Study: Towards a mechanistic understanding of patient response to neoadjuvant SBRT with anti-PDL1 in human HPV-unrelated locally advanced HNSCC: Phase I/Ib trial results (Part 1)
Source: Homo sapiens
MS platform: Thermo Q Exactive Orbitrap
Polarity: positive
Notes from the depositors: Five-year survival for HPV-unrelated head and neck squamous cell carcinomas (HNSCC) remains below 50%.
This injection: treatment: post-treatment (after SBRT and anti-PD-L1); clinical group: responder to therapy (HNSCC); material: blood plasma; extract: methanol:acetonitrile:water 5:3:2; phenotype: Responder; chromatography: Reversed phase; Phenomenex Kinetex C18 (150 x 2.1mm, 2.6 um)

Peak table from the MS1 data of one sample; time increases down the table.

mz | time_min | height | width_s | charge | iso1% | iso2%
153.066 | 2.96 | 9.6e3 | 13 | - | - | -
234.098 | 2.96 | 7.5e3 | 8 | - | - | -
170.081 | 2.96 | 9.9e3 | 6 | - | - | -
83.041 | 2.97 | 1.6e4 | 6 | - | - | -
83.037 | 2.97 | 1.4e4 | 9 | - | - | -
108.045 | 2.97 | 1.2e4 | 24 | - | - | -
281.052 | 2.97 | 8.6e3 | 5 | - | - | -
90.092 | 2.97 | 8.3e3 | 9 | - | - | -
145.097 | 2.97 | 6.9e3 | 9 | - | - | -
86.037 | 2.98 | 1.5e4 | 9 | - | - | -
149.090 | 2.98 | 6.6e3 | 3 | - | - | -
86.085 | 2.99 | 1.5e4 | 7 | - | - | -
67.030 | 2.99 | 1.4e4 | 8 | - | - | -
76.059 | 2.99 | 1.1e4 | 5 | - | - | -
116.046 | 2.99 | 1.1e4 | 19 | - | - | -
171.138 | 2.99 | 9.2e3 | 2 | - | - | -
354.336 | 2.99 | 1.2e4 | 2 | - | - | -
173.133 | 3.00 | 1.9e4 | 2 | - | - | -
191.143 | 3.00 | 1.7e4 | 2 | - | - | -
73.049 | 3.00 | 1.2e4 | 11 | - | - | -
125.071 | 3.01 | 1.3e5 | 21 | - | - | -
226.180 | 3.01 | 8.6e4 | 2 | - | - | -
228.196 | 3.01 | 6.6e4 | 2 | - | - | -
209.154 | 3.01 | 4.7e4 | 2 | - | - | -
369.351 | 3.01 | 4.0e4 | 15 | - | - | -
408.308 | 3.01 | 3.2e4 | 2 | - | - | -
198.185 | 3.01 | 2.0e4 | 2 | - | - | -
152.071 | 3.01 | 1.1e4 | 50 | - | - | -
164.118 | 3.01 | 1.0e4 | 4 | - | - | -
782.060 | 3.01 | 9.6e3 | 13 | - | - | -
222.099 | 3.01 | 9.3e3 | 5 | - | - | -
669.176 | 3.01 | 8.5e3 | 6 | - | - | -
524.371 | 3.01 | 7.7e3 | 4 | - | - | -
89.507 | 3.01 | 7.5e3 | 4 | - | - | -
113.060 | 3.01 | 4.0e4 | 9 | - | - | -
796.524 | 3.01 | 1.4e4 | 6 | - | - | -
181.145 | 3.01 | 1.2e4 | 12 | - | - | -
180.124 | 3.01 | 1.2e4 | 11 | - | - | -
556.174 | 3.01 | 1.1e4 | 5 | - | - | -
269.211 | 3.01 | 1.1e4 | 8 | - | - | -
374.098 | 3.01 | 9.8e3 | 19 | - | - | -
248.059 | 3.01 | 8.7e3 | 9 | - | - | -
161.078 | 3.01 | 8.4e3 | 10 | - | - | -
192.088 | 3.01 | 7.8e3 | 5 | - | - | -
151.087 | 3.01 | 7.7e3 | 4 | - | - | -
123.043 | 3.02 | 9.1e3 | 6 | - | - | -
168.066 | 3.02 | 7.9e3 | 6 | - | - | -
69.046 | 3.03 | 9.9e4 | 20 | - | - | -
170.081 | 3.03 | 1.1e4 | 4 | - | - | -
143.045 | 3.03 | 9.7e3 | 14 | - | - | -
241.074 | 3.03 | 9.5e3 | 5 | - | - | -
119.090 | 3.03 | 8.1e3 | 3 | - | - | -
227.104 | 3.03 | 8.0e3 | 3 | - | - | -
536.165 | 3.04 | 4.6e4 | 6 | - | - | -
537.167 | 3.04 | 2.7e4 | 5 | 1 | 56 | -
795.571 | 3.04 | 2.3e4 | 12 | - | - | -
771.571 | 3.04 | 1.6e4 | 32 | - | - | -
213.142 | 3.04 | 1.2e4 | 7 | - | - | -
203.093 | 3.04 | 8.4e3 | 5 | - | - | -
155.056 | 3.04 | 6.5e3 | 3 | - | - | -
85.053 | 3.05 | 9.9e3 | 8 | - | - | -
244.191 | 3.06 | 3.6e4 | 2 | - | - | -
283.263 | 3.06 | 3.6e4 | 3 | - | - | -
224.067 | 3.06 | 1.2e4 | 7 | - | - | -
797.586 | 3.06 | 1.1e4 | 4 | - | - | -
136.112 | 3.06 | 9.2e3 | 3 | - | - | -
125.071 | 3.07 | 1.2e5 | 3 | - | - | -
176.101 | 3.07 | 9.4e3 | 4 | - | - | -
391.284 | 3.07 | 9.4e3 | 4 | - | - | -
123.069 | 3.07 | 9.3e3 | 2 | - | - | -
109.102 | 3.07 | 1.0e4 | 8 | - | - | -
146.118 | 3.08 | 4.7e4 | 3 | - | - | -
122.925 | 3.08 | 3.3e4 | 3 | - | - | -
105.111 | 3.08 | 2.2e4 | 6 | - | - | -
112.896 | 3.08 | 2.1e4 | 6 | - | - | -
86.037 | 3.08 | 1.6e4 | 6 | - | - | -
431.352 | 3.08 | 1.1e4 | 7 | - | - | -
189.077 | 3.08 | 9.8e3 | 3 | - | - | -
108.081 | 3.09 | 2.2e4 | 2 | - | - | -
268.263 | 3.09 | 1.4e4 | 30 | - | - | -
121.040 | 3.09 | 1.1e4 | 6 | - | - | -
669.175 | 3.09 | 1.3e4 | 4 | - | - | -
147.076 | 3.09 | 1.3e4 | 33 | - | - | -
219.107 | 3.09 | 1.1e4 | 10 | - | - | -
185.941 | 3.09 | 1.0e4 | 5 | - | - | -
334.310 | 3.10 | 2.3e4 | 4 | - | - | -
82.638 | 3.10 | 1.9e4 | 7 | - | - | -
83.487 | 3.10 | 1.8e4 | 4 | - | - | -
257.114 | 3.10 | 1.2e4 | 2 | - | - | -
164.118 | 3.11 | 1.0e4 | 4 | - | - | -
213.983 | 3.11 | 9.3e3 | 4 | - | - | -
269.107 | 3.11 | 8.8e3 | 3 | - | - | -
182.081 | 3.11 | 7.8e3 | 3 | - | - | -
113.060 | 3.11 | 4.2e4 | 6 | - | - | -
100.087 | 3.11 | 1.7e4 | 8 | - | - | -
356.070 | 3.11 | 1.1e4 | 9 | - | - | -
96.081 | 3.12 | 1.6e4 | 4 | - | - | -
86.085 | 3.12 | 1.5e4 | 8 | - | - | -
160.087 | 3.12 | 1.5e4 | 2 | - | - | -
297.242 | 3.12 | 1.3e4 | 2 | - | - | -
109.059 | 3.12 | 1.3e4 | 5 | - | - | -
83.025 | 3.12 | 1.3e4 | 5 | - | - | -
88.096 | 3.12 | 1.3e4 | 8 | - | - | -
178.098 | 3.12 | 1.2e4 | 3 | - | - | -
122.084 | 3.12 | 1.2e4 | 2 | - | - | -
86.074 | 3.12 | 1.1e4 | 3 | - | - | -
156.065 | 3.12 | 1.0e4 | 21 | - | - | -
91.051 | 3.12 | 9.9e3 | 3 | - | - | -
228.232 | 3.12 | 9.1e3 | 16 | - | - | -
135.092 | 3.12 | 8.6e3 | 3 | - | - | -
668.176 | 3.13 | 1.3e4 | 22 | - | - | -
628.194 | 3.14 | 5.0e4 | 4 | 1 | 58 | 35
138.995 | 3.14 | 2.4e4 | 2 | - | - | -
165.983 | 3.14 | 2.3e4 | 10 | - | - | -
119.082 | 3.14 | 2.2e4 | 4 | - | - | -
496.340 | 3.14 | 9.5e3 | 4 | - | - | -
121.975 | 3.15 | 1.6e4 | 5 | - | - | -
227.154 | 3.15 | 1.4e4 | 13 | - | - | -
840.522 | 3.15 | 1.3e4 | 4 | - | - | -
132.066 | 3.15 | 1.3e4 | 17 | - | - | -
299.079 | 3.15 | 1.2e4 | 3 | - | - | -
555.177 | 3.15 | 1.1e4 | 4 | - | - | -
248.059 | 3.15 | 9.8e3 | 6 | - | - | -
797.585 | 3.15 | 9.4e3 | 4 | - | - | -
366.373 | 3.15 | 2.4e4 | 4 | - | - | -
796.524 | 3.15 | 9.4e3 | 4 | - | - | -
83.486 | 3.16 | 2.3e4 | 2 | - | - | -
281.052 | 3.16 | 1.4e4 | 7 | - | - | -
789.615 | 3.16 | 1.3e4 | 3 | - | - | -
166.086 | 3.16 | 1.1e4 | 4 | - | - | -
102.068 | 3.16 | 1.1e4 | 10 | - | - | -
161.078 | 3.17 | 1.4e4 | 8 | - | - | -
110.080 | 3.17 | 1.2e4 | 8 | - | - | -
160.080 | 3.17 | 1.1e4 | 6 | - | - | -
281.165 | 3.18 | 1.6e4 | 9 | - | - | -
126.075 | 3.18 | 1.3e4 | 11 | - | - | -
180.113 | 3.18 | 1.3e4 | 12 | - | - | -
123.043 | 3.18 | 1.2e4 | 8 | - | - | -
213.142 | 3.18 | 1.1e4 | 4 | - | - | -
430.380 | 3.19 | 9.4e4 | 3 | - | - | -
445.368 | 3.19 | 2.6e4 | 2 | - | - | -
429.373 | 3.19 | 2.6e4 | 7 | - | - | -
115.039 | 3.19 | 1.1e4 | 5 | - | - | -
225.139 | 3.19 | 1.0e4 | 4 | - | - | -
206.140 | 3.19 | 9.7e3 | 4 | - | - | -
81.054 | 3.19 | 8.7e3 | 2 | - | - | -
109.076 | 3.20 | 1.6e5 | 14 | - | - | -
298.082 | 3.20 | 1.6e4 | 25 | - | - | -
110.522 | 3.20 | 1.0e4 | 4 | - | - | -
85.061 | 3.21 | 1.4e4 | 7 | - | - | -
181.085 | 3.21 | 2.4e4 | 7 | - | - | -
82.639 | 3.21 | 1.7e4 | 2 | - | - | -
669.175 | 3.21 | 1.3e4 | 4 | - | - | -
135.075 | 3.22 | 1.2e4 | 3 | - | - | -
113.060 | 3.23 | 4.7e4 | 3 | - | - | -
164.095 | 3.23 | 1.8e4 | 10 | - | - | -
164.070 | 3.23 | 1.1e4 | 4 | - | - | -
431.384 | 3.23 | 2.6e4 | 6 | - | - | -
282.279 | 3.23 | 1.4e4 | 6 | - | - | -
484.355 | 3.24 | 5.0e4 | 2 | 1 | 38 | -
411.266 | 3.24 | 4.5e4 | 2 | - | - | -
224.067 | 3.24 | 1.3e4 | 2 | - | - | -
257.114 | 3.24 | 1.3e4 | 4 | - | - | -
151.070 | 3.24 | 1.1e4 | 5 | - | - | -
167.931 | 3.24 | 1.0e4 | 3 | - | - | -
127.062 | 3.25 | 1.5e4 | 14 | - | - | -
137.107 | 3.25 | 1.0e4 | 15 | - | - | -
86.037 | 3.25 | 2.1e4 | 10 | - | - | -
151.087 | 3.25 | 1.4e4 | 9 | - | - | -
213.983 | 3.25 | 1.4e4 | 5 | - | - | -
219.107 | 3.25 | 1.4e4 | 7 | - | - | -
356.070 | 3.25 | 1.3e4 | 7 | - | - | -
75.032 | 3.25 | 1.1e4 | 3 | - | - | -
80.949 | 3.26 | 1.2e5 | 16 | - | - | -
146.118 | 3.26 | 4.3e4 | 6 | - | - | -
139.123 | 3.26 | 1.7e4 | 14 | - | - | -
85.068 | 3.27 | 2.5e4 | 9 | - | - | -
431.352 | 3.27 | 2.5e4 | 6 | - | - | -
795.571 | 3.27 | 2.2e4 | 4 | - | - | -
96.922 | 3.27 | 2.0e4 | 7 | - | - | -
213.142 | 3.27 | 1.6e4 | 5 | - | - | -
771.571 | 3.27 | 1.2e4 | 3 | - | - | -
374.099 | 3.27 | 1.7e4 | 9 | - | - | -
245.115 | 3.27 | 1.5e4 | 9 | - | - | -
215.104 | 3.28 | 1.7e4 | 10 | - | - | -
130.533 | 3.28 | 1.5e4 | 4 | - | - | -
391.284 | 3.28 | 1.2e4 | 6 | - | - | -
131.082 | 3.28 | 1.2e5 | 50 | - | - | -
85.053 | 3.28 | 1.5e4 | 4 | - | - | -
108.064 | 3.28 | 1.4e4 | 2 | - | - | -
770.566 | 3.29 | 2.4e4 | 4 | - | - | -
810.593 | 3.29 | 2.1e4 | 4 | - | - | -
97.053 | 3.29 | 2.0e4 | 13 | - | - | -
159.076 | 3.30 | 1.8e5 | 39 | 1 | 10 | -
189.077 | 3.30 | 2.7e4 | 4 | - | - | -
164.094 | 3.30 | 2.7e4 | 13 | - | - | -
154.086 | 3.30 | 2.2e4 | 11 | - | - | -
108.045 | 3.30 | 1.9e4 | 17 | - | - | -
178.991 | 3.30 | 1.7e4 | 4 | - | - | -
150.077 | 3.30 | 1.5e4 | 4 | - | - | -
